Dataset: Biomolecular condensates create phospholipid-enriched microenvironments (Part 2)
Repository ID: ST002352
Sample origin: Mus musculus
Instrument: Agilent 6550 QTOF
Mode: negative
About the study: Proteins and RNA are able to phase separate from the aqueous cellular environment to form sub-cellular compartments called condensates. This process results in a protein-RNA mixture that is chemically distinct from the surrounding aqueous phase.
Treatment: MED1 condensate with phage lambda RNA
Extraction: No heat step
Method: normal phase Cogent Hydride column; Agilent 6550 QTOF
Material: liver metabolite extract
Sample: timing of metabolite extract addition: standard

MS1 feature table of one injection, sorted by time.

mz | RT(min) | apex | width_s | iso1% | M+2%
488.028 | 9.85 | 1.8e4 | 4 | - | -
322.035 | 9.85 | 1.6e4 | 5 | - | -
293.946 | 9.85 | 1.6e4 | 4 | - | -
294.993 | 9.87 | 3.6e4 | 6 | - | -
173.005 | 9.87 | 3.2e4 | 7 | - | -
294.890 | 9.87 | 2.9e4 | 6 | - | -
311.902 | 9.87 | 2.7e4 | 4 | - | -
339.048 | 9.87 | 2.7e4 | 5 | - | -
345.000 | 9.87 | 2.2e4 | 5 | - | -
312.901 | 9.87 | 2.1e4 | 4 | - | -
340.044 | 9.87 | 2.0e4 | 6 | - | -
276.995 | 9.87 | 1.6e4 | 5 | - | -
176.935 | 9.88 | 3.3e4 | 12 | - | -
336.050 | 9.88 | 2.9e4 | 11 | - | -
359.039 | 9.88 | 2.8e4 | 5 | - | -
175.938 | 9.88 | 2.3e4 | 11 | - | -
98.956 | 9.88 | 2.1e4 | 4 | - | -
203.068 | 9.90 | 4.6e4 | 9 | - | -
636.121 | 9.92 | 2.6e4 | 5 | - | -
252.915 | 9.93 | 3.9e4 | 13 | - | -
102.056 | 9.93 | 3.4e4 | 6 | - | -
329.039 | 9.95 | 4.4e4 | 10 | - | -
621.133 | 9.95 | 4.1e4 | 5 | - | -
313.065 | 9.95 | 3.3e4 | 8 | - | -
447.036 | 9.95 | 2.7e4 | 7 | - | -
357.089 | 9.97 | 3.7e4 | 7 | - | -
123.044 | 9.97 | 3.1e4 | 9 | - | -
104.036 | 10.00 | 3.1e4 | 4 | - | -
620.150 | 10.02 | 4.8e4 | 15 | - | -
604.176 | 10.02 | 3.7e4 | 9 | - | -
638.109 | 10.05 | 3.3e4 | 9 | - | -
328.055 | 10.05 | 2.4e4 | 8 | - | -
603.188 | 10.06 | 4.8e4 | 7 | - | -
272.089 | 10.06 | 3.4e4 | 10 | - | -
144.547 | 10.06 | 2.5e4 | 6 | - | -
202.120 | 10.08 | 3.7e4 | 8 | - | -
288.297 | 10.12 | 4.1e4 | 9 | - | -
288.122 | 10.13 | 3.7e4 | 6 | - | -
634.127 | 10.15 | 4.0e4 | 5 | - | -
314.997 | 10.15 | 3.9e4 | 5 | - | -
203.068 | 10.15 | 3.4e4 | 5 | - | -
252.915 | 10.18 | 2.9e4 | 5 | - | -
171.500 | 10.20 | 4.6e4 | 4 | - | -
316.044 | 10.20 | 2.4e4 | 4 | - | -
176.942 | 10.21 | 4.7e4 | 5 | - | -
418.965 | 10.21 | 3.6e4 | 5 | - | -
329.038 | 10.23 | 2.9e4 | 8 | - | -
433.012 | 10.25 | 4.9e4 | 5 | - | -
639.094 | 10.28 | 3.7e4 | 4 | - | -
203.104 | 10.45 | 3.3e4 | 17 | - | -
404.705 | 10.54 | 3.0e4 | 4 | - | -
392.705 | 10.58 | 4.1e4 | 5 | - | -
626.346 | 10.58 | 4.0e4 | 4 | - | -
554.346 | 10.58 | 3.7e4 | 5 | - | -
100.934 | 10.60 | 3.3e4 | 7 | - | -
232.925 | 10.61 | 4.2e4 | 6 | - | -
352.053 | 10.61 | 3.4e4 | 7 | - | -
335.047 | 10.63 | 3.0e4 | 5 | - | -
123.044 | 10.64 | 4.8e4 | 35 | - | -
238.093 | 10.66 | 4.7e4 | 5 | - | -
1106.537 | 10.66 | 4.5e4 | 8 | - | -
404.705 | 10.74 | 4.4e4 | 7 | - | -
578.346 | 10.74 | 3.3e4 | 4 | - | -
1102.506 | 10.78 | 3.8e4 | 6 | - | -
810.416 | 10.78 | 3.5e4 | 5 | - | -
164.012 | 10.89 | 4.4e4 | 9 | - | -
622.125 | 10.89 | 3.4e4 | 9 | - | -
238.892 | 10.89 | 3.2e4 | 25 | - | -
159.114 | 10.99 | 3.5e4 | 18 | - | -
145.541 | 11.04 | 3.7e4 | 8 | - | -
203.104 | 11.06 | 4.5e4 | 44 | - | -
238.892 | 11.12 | 4.3e4 | 10 | - | -
445.032 | 11.16 | 4.6e4 | 8 | - | -
289.036 | 11.21 | 3.3e4 | 5 | - | -
392.011 | 11.34 | 4.5e4 | 25 | - | -
141.067 | 11.44 | 3.9e4 | 4 | - | -
145.540 | 11.46 | 3.1e4 | 20 | - | -
262.069 | 11.47 | 4.3e4 | 27 | - | -
130.944 | 11.47 | 4.1e4 | 32 | - | -
158.994 | 11.67 | 3.7e4 | 32 | - | -
292.943 | 11.69 | 3.1e4 | 10 | - | -
144.991 | 11.69 | 2.7e4 | 37 | - | -
175.073 | 11.70 | 4.4e4 | 4 | - | -
141.017 | 11.70 | 4.2e4 | 9 | - | -
192.962 | 11.70 | 4.0e4 | 27 | - | -
259.022 | 11.70 | 2.3e4 | 10 | - | -
177.949 | 11.72 | 1.9e4 | 13 | - | -
224.948 | 11.74 | 2.8e4 | 33 | - | -
244.954 | 11.75 | 3.4e4 | 13 | - | -
404.847 | 11.79 | 2.5e4 | 11 | - | -
406.842 | 11.79 | 2.1e4 | 5 | - | -
263.910 | 11.79 | 2.0e4 | 12 | - | -
466.807 | 11.79 | 1.8e4 | 4 | - | -
324.873 | 11.80 | 4.9e4 | 15 | - | -
426.851 | 11.80 | 2.1e4 | 13 | - | -
564.795 | 11.82 | 4.6e4 | 18 | 43 | 58
562.799 | 11.82 | 3.2e4 | 19 | - | -
102.975 | 11.82 | 3.1e4 | 16 | - | -
440.814 | 11.82 | 1.9e4 | 13 | - | -
154.949 | 11.82 | 1.6e4 | 4 | - | -
380.848 | 11.84 | 4.4e4 | 19 | - | -
442.810 | 11.84 | 3.2e4 | 15 | - | -
323.876 | 11.84 | 2.0e4 | 11 | - | -
158.937 | 11.84 | 1.7e4 | 8 | - | -
321.881 | 11.85 | 4.3e4 | 18 | - | -
724.740 | 11.85 | 2.0e4 | 7 | - | -
644.768 | 11.85 | 1.7e4 | 7 | - | -
68.995 | 11.85 | 1.5e4 | 6 | - | -
424.855 | 11.87 | 3.4e4 | 19 | - | -
346.878 | 11.87 | 2.0e4 | 13 | - | -
366.883 | 11.87 | 1.8e4 | 8 | - | -
300.875 | 11.88 | 4.7e4 | 20 | - | -
260.914 | 11.88 | 4.5e4 | 24 | - | -
241.908 | 11.88 | 2.8e4 | 24 | - | -
246.947 | 11.88 | 1.9e4 | 16 | - | -
563.798 | 11.88 | 1.8e4 | 12 | - | -
518.792 | 11.88 | 1.5e4 | 9 | - | -
422.860 | 11.90 | 2.2e4 | 13 | - | -
376.856 | 11.92 | 3.3e4 | 28 | - | -
239.912 | 11.92 | 1.6e4 | 6 | - | -
913.211 | 11.94 | 3.2e4 | 44 | - | -
298.879 | 11.94 | 2.6e4 | 18 | - | -
642.771 | 11.94 | 2.2e4 | 14 | - | -
640.776 | 11.94 | 1.6e4 | 10 | - | -
378.852 | 11.95 | 3.8e4 | 26 | - | -
622.766 | 11.97 | 2.0e4 | 13 | - | -
481.829 | 11.97 | 2.0e4 | 16 | - | -
316.890 | 11.97 | 1.5e4 | 6 | - | -
482.826 | 12.00 | 4.6e4 | 26 | 41 | 61
480.831 | 12.00 | 3.7e4 | 26 | - | -
344.882 | 12.02 | 3.2e4 | 28 | - | -
285.915 | 12.02 | 2.4e4 | 23 | - | -
283.918 | 12.03 | 2.4e4 | 25 | - | -
154.063 | 12.05 | 3.3e4 | 6 | - | -
342.886 | 12.08 | 4.3e4 | 32 | - | -
282.919 | 12.10 | 3.9e4 | 38 | - | -
244.984 | 12.10 | 1.9e4 | 22 | - | -
144.976 | 12.12 | 4.3e4 | 73 | - | -
162.984 | 12.18 | 2.6e4 | 32 | - | -
415.063 | 12.40 | 4.2e4 | 79 | - | -
142.980 | 12.41 | 3.4e4 | 70 | - | -
417.069 | 12.41 | 2.4e4 | 20 | - | -
222.952 | 12.45 | 2.6e4 | 23 | - | -
130.944 | 12.65 | 3.5e4 | 79 | - | -
200.951 | 12.88 | 4.8e4 | 111 | - | -
289.468 | 13.18 | 3.2e4 | 6 | - | -
352.053 | 13.21 | 3.9e4 | 186 | - | -
289.564 | 13.27 | 2.6e4 | 8 | - | -
370.063 | 13.61 | 3.1e4 | 102 | - | -
123.043 | 13.77 | 2.7e4 | 8 | - | -
340.001 | 14.18 | 4.5e4 | 372 | - | -
174.952 | 14.18 | 2.7e4 | 10 | - | -
194.906 | 14.23 | 3.7e4 | 284 | - | -
123.044 | 14.27 | 2.9e4 | 27 | - | -
203.104 | 15.08 | 2.6e4 | 32 | - | -
115.921 | 15.09 | 2.6e4 | 8 | - | -
316.117 | 15.29 | 4.0e4 | 9 | - | -
292.892 | 15.90 | 2.6e4 | 10 | - | -
292.892 | 16.10 | 2.5e4 | 12 | - | -
203.104 | 16.14 | 2.6e4 | 10 | - | -
123.044 | 16.23 | 3.2e4 | 114 | - | -
289.451 | 16.27 | 3.9e4 | 9 | - | -
203.104 | 16.30 | 2.6e4 | 7 | - | -
595.019 | 16.32 | 3.3e4 | 127 | - | -
292.892 | 16.40 | 2.7e4 | 5 | - | -
203.104 | 16.55 | 2.5e4 | 10 | - | -
288.951 | 16.63 | 3.2e4 | 220 | - | -
607.132 | 16.71 | 4.0e4 | 323 | - | -
123.044 | 16.91 | 2.8e4 | 9 | - | -
203.104 | 17.16 | 2.5e4 | 6 | - | -
595.019 | 17.26 | 2.8e4 | 46 | - | -
381.906 | 17.33 | 2.6e4 | 13 | - | -
588.854 | 18.32 | 2.7e4 | 33 | - | -
276.932 | 18.96 | 2.5e4 | 13 | - | -
76.970 | 19.01 | 3.4e4 | 499 | - | -
145.540 | 19.06 | 3.2e4 | 95 | - | -
173.958 | 19.11 | 2.5e4 | 22 | - | -
357.030 | 19.26 | 2.9e4 | 42 | - | -
194.906 | 19.26 | 2.7e4 | 21 | - | -
123.013 | 19.33 | 3.2e4 | 428 | - | -
174.956 | 19.54 | 2.6e4 | 17 | - | -
198.955 | 19.56 | 2.6e4 | 13 | - | -
194.906 | 19.92 | 2.5e4 | 17 | - | -
123.044 | 20.07 | 4.9e4 | 323 | - | -
233.925 | 20.20 | 2.7e4 | 17 | - | -
491.045 | 20.44 | 3.4e4 | 155 | - | -
145.540 | 20.65 | 2.8e4 | 51 | - | -
340.001 | 20.68 | 2.5e4 | 7 | - | -
174.955 | 20.85 | 2.6e4 | 46 | - | -
156.003 | 21.03 | 2.6e4 | 14 | - | -
156.003 | 21.20 | 2.8e4 | 14 | - | -
145.540 | 21.46 | 2.3e4 | 14 | - | -
194.906 | 21.48 | 3.0e4 | 198 | - | -
289.276 | 21.76 | 4.1e4 | 16 | - | -
289.951 | 22.26 | 2.0e4 | 127 | - | -
344.938 | 22.74 | 1.6e4 | 5 | - | -
501.880 | 22.75 | 1.7e4 | 83 | - | -
650.824 | 22.75 | 1.4e4 | 63 | - | -
285.961 | 22.77 | 1.9e4 | 62 | - | -
531.860 | 22.77 | 1.3e4 | 57 | - | -
